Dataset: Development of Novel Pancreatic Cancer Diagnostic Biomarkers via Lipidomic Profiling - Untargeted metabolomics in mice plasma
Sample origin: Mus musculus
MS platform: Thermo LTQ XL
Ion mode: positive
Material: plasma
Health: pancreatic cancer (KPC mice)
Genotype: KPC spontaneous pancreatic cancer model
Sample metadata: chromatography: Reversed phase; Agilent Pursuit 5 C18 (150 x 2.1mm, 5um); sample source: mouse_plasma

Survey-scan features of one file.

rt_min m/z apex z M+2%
1.47 229.140 1.9e6 - -
1.49 207.158 2.8e6 - -
1.50 359.202 1.7e6 - -
1.50 391.229 1.4e6 - -
1.53 234.205 1.2e6 - -
1.54 267.115 4.0e6 - -
1.54 289.097 1.5e6 - -
1.56 301.099 1.8e6 - -
1.59 135.101 9.1e5 - -
1.60 168.047 7.5e6 - -
1.62 405.244 2.2e6 - -
1.65 373.218 1.6e6 - -
1.70 751.509 1.8e6 1 -
1.72 376.258 6.8e7 1 3
1.72 398.240 8.1e6 1 -
1.72 414.213 6.8e5 - -
1.73 61.064 5.8e6 - -
1.77 393.284 2.0e7 1 -
1.81 121.122 1.6e7 1 -
1.81 103.111 8.5e6 - -
1.81 419.259 2.7e6 - -
1.81 79.075 1.8e6 - -
1.81 373.218 1.3e6 - -
1.81 421.316 1.0e6 - -
1.81 449.347 8.0e5 - -
1.90 104.114 5.8e5 - -
1.92 357.223 6.7e5 - -
1.94 262.236 9.3e5 - -
2.01 317.171 5.7e5 - -
2.04 433.275 2.2e6 - -
2.04 387.233 1.4e6 - -
2.04 401.248 6.8e5 - -
2.11 145.016 1.1e6 - -
2.13 414.234 8.0e5 - -
2.15 392.253 1.6e6 - -
2.22 260.236 2.6e6 - -
2.23 185.164 9.3e5 - -
2.24 239.161 1.0e6 - -
2.29 199.168 6.9e5 - -
2.30 447.290 2.2e6 - -
2.30 401.249 1.2e6 - -
2.30 433.274 7.3e5 - -
2.38 135.101 1.1e6 - -
2.38 205.074 9.7e5 - -
2.44 325.197 5.7e5 - -
2.44 320.241 4.3e5 - -
2.60 461.306 1.4e6 - -
2.60 274.273 1.2e6 - -
2.60 415.264 6.9e5 - -
2.60 280.161 5.3e5 - -
2.61 277.178 6.5e5 - -
2.68 235.168 6.7e5 - -
2.71 290.268 2.1e6 - -
2.75 239.199 7.2e5 - -
2.75 157.083 6.5e5 - -
2.82 288.288 6.9e6 1 -
2.83 104.114 6.2e5 - -
2.89 281.171 7.0e6 1 -
2.89 185.116 8.8e5 - -
2.90 259.189 1.1e7 1 -
2.95 301.140 9.8e6 1 -
2.95 279.158 8.1e6 1 -
2.95 149.023 5.4e6 - -
2.95 205.084 2.3e6 - -
3.05 393.309 3.6e7 1 3
3.05 200.200 8.5e5 - -
3.07 415.291 4.4e6 1 -
3.08 289.292 8.3e5 - -
3.11 290.283 6.5e6 1 -
3.13 352.305 4.2e6 - -
3.13 135.101 7.9e5 - -
3.16 349.233 1.9e6 - -
3.19 344.278 1.5e6 - -
3.27 309.202 5.6e7 1 -
3.28 111.116 2.1e7 1 -
3.28 69.069 3.2e6 - -
3.29 199.168 5.6e7 1 -
3.29 287.221 3.2e7 1 -
3.29 304.247 2.3e7 1 -
3.31 325.177 3.9e6 - -
3.35 227.211 1.8e6 - -
3.42 281.171 1.9e6 - -
3.42 205.085 9.8e5 - -
3.42 302.143 7.1e5 - -
3.43 122.125 9.5e5 - -
3.51 590.487 9.7e5 - -
3.55 157.083 6.1e5 - -
3.56 417.334 8.3e5 - -
3.59 351.321 1.1e6 - -
3.62 79.075 1.6e6 - -
3.63 494.322 1.6e6 - -
3.63 241.226 1.3e6 - -
3.63 568.337 8.0e5 - -
3.67 521.341 9.2e5 - -
3.67 228.231 2.9e6 - -
3.67 542.319 8.0e5 - -
3.70 352.244 8.3e5 - -
3.73 316.320 3.8e6 1 -
3.73 568.337 1.7e6 - -
3.74 275.257 9.7e5 - -
